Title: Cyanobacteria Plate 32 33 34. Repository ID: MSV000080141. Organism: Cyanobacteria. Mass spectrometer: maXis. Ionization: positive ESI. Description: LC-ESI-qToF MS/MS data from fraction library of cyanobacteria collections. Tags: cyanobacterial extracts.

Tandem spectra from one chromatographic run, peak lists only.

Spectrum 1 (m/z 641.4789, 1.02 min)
++++ >50%: 171.014. +++ 15-50%: 121.014 122.015 137.007 138.007 153.004 199.009 201.023 391.308 601.484 621.488 622.486 625.583. ++ 4-15%: 172.015.

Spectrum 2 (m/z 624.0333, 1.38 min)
++++ >50%: 622.031. +++ 15-50%: 540.006. ++ 4-15%: 274.933 287.949 288.934 289.945 290.927 311.946 331.953 351.958 393.972 415.976 455.986 475.999 477.990 558.016 559.018 624.031.

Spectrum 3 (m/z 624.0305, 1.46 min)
++++ >50%: 622.027. ++ 4-15%: 292.919 309.949 393.967 413.973 455.985 475.996 477.988 540.003 558.020 624.029. + <4%: 185.949 248.980 269.935 331.952 394.974 457.976 541.005.

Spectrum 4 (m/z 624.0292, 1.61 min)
++++ >50%: 622.029. ++ 4-15%: 289.942 290.924 311.950 329.959 391.984 393.970 413.977 415.973 475.986 477.989 478.976 520.012 540.003 558.016 624.038. + <4%: 291.931 331.955.

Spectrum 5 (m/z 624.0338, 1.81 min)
++++ >50%: 622.028. +++ 15-50%: 477.985 558.016. ++ 4-15%: 247.930 270.000 289.944 309.958 351.956 371.964 393.968 413.974 455.982 475.995 540.004 624.037. + <4%: 248.981 274.933 353.954.

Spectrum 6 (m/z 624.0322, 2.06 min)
++++ >50%: 622.029. ++ 4-15%: 269.933 331.951 351.966 413.978 415.974 455.980 475.990 477.994 540.002 558.018 622.108. + <4%: 252.937 274.923 287.951 391.968 457.980 476.999.

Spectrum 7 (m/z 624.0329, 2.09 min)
++++ >50%: 622.027. ++ 4-15%: 292.923 329.961 331.956 332.937 413.975 455.985 475.988 477.991 540.006 541.004 558.009. + <4%: 247.935 287.948 333.946 352.942 393.968 416.962.

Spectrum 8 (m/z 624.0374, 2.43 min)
++++ >50%: 622.028. ++ 4-15%: 248.977 287.945 288.931 309.947 331.953 393.973 416.958 475.996 477.987 540.005 541.008 558.012. + <4%: 291.943 351.969 455.985 457.974 624.028.

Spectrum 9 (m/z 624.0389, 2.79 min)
++++ >50%: 622.029. ++ 4-15%: 289.940 393.972 413.978 455.990 476.001 477.996 540.004 558.015 624.038. + <4%: 267.937 269.942 287.950 291.935 333.948 351.956 353.955 456.981.

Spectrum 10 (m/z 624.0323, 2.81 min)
++++ >50%: 622.029. ++ 4-15%: 477.991 540.004 558.014 624.026. + <4%: 265.166 413.976 455.972 478.981.

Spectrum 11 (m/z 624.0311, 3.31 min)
++++ >50%: 622.031. ++ 4-15%: 232.921 291.942 331.950 393.967 395.953 413.972 455.982 475.991 540.005 624.032. + <4%: 274.935 351.963 415.975 433.985 457.982 477.987 558.014.

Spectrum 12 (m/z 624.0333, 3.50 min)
++++ >50%: 622.030. ++ 4-15%: 287.956 289.936 290.000 331.960 337.098 393.974 415.975 475.995 477.982 540.007 558.021. + <4%: 291.945 373.953 413.977 455.994 541.002 624.036.

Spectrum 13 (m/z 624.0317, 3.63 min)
++++ >50%: 622.029. ++ 4-15%: 331.956 393.968 475.992 477.988 540.004 541.006. + <4%: 287.940 290.929 329.960 337.106 351.959 371.964 413.971 455.987 457.995 493.995.

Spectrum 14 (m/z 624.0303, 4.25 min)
++++ >50%: 622.029. ++ 4-15%: 125.992 312.946 351.960 413.981 415.982 455.988 475.994 477.986 540.009 558.014 624.036. + <4%: 186.967 329.957 354.934 373.957 393.969.

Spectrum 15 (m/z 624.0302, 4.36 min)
++++ >50%: 622.029. ++ 4-15%: 245.936 287.951 351.961 352.931 393.968 413.977 455.986 475.993 477.985 540.007 558.015. + <4%: 204.972 395.025 415.984.

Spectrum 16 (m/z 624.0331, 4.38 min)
++++ >50%: 622.027. ++ 4-15%: 247.929 269.939 351.958 353.954 373.958 391.973 393.969 413.975 415.970 455.986 475.991 540.006 541.009 624.041. + <4%: 206.974 331.952 395.969.

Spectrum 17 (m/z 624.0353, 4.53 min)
++++ >50%: 622.026. ++ 4-15%: 287.949 331.952 393.971 455.985 457.973 475.988 477.985 478.977 540.005 541.010 558.013 624.042. + <4%: 267.940 285.951 289.943 290.002 496.012.

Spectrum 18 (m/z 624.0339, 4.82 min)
++++ >50%: 622.029. +++ 15-50%: 540.004. ++ 4-15%: 226.976 271.949 289.949 290.919 351.959 393.968 413.980 415.969 455.987 457.981 475.990 477.986 558.005. + <4%: 186.962 287.952 333.955.

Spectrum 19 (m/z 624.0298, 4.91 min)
++++ >50%: 622.029. ++ 4-15%: 268.988 289.945 413.978 455.983 477.984 540.005 541.009. + <4%: 125.991 309.951 316.952 337.106 351.962 393.970 558.023.

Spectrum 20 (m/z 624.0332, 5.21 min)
++++ >50%: 622.028. ++ 4-15%: 270.984 287.946 329.961 331.954 395.958 413.971 455.986 475.992 477.989 540.007 558.017 624.026. + <4%: 269.997 373.967 414.949.

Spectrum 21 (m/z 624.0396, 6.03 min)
++++ >50%: 622.028. ++ 4-15%: 311.942 331.955 349.979 351.961 393.973 395.969 413.980 415.966 455.983 476.003 477.990 540.003 558.022.

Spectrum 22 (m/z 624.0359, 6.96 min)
++++ >50%: 622.029. ++ 4-15%: 245.937 291.925 331.950 354.941 393.970 413.974 415.971 455.990 477.987 540.006 558.019.

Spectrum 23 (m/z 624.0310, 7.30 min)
++++ >50%: 622.028. ++ 4-15%: 331.953 413.957 475.993 477.982 540.005 558.010.

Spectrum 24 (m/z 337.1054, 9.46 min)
++++ >50%: 337.105. ++ 4-15%: 335.133.

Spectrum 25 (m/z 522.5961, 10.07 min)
++++ >50%: 522.597. ++ 4-15%: 270.317.

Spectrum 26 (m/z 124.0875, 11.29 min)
++++ >50%: 124.087. ++ 4-15%: 108.085.

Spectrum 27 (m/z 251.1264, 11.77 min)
++++ >50%: 172.097. ++ 4-15%: 186.113 194.076 251.129.
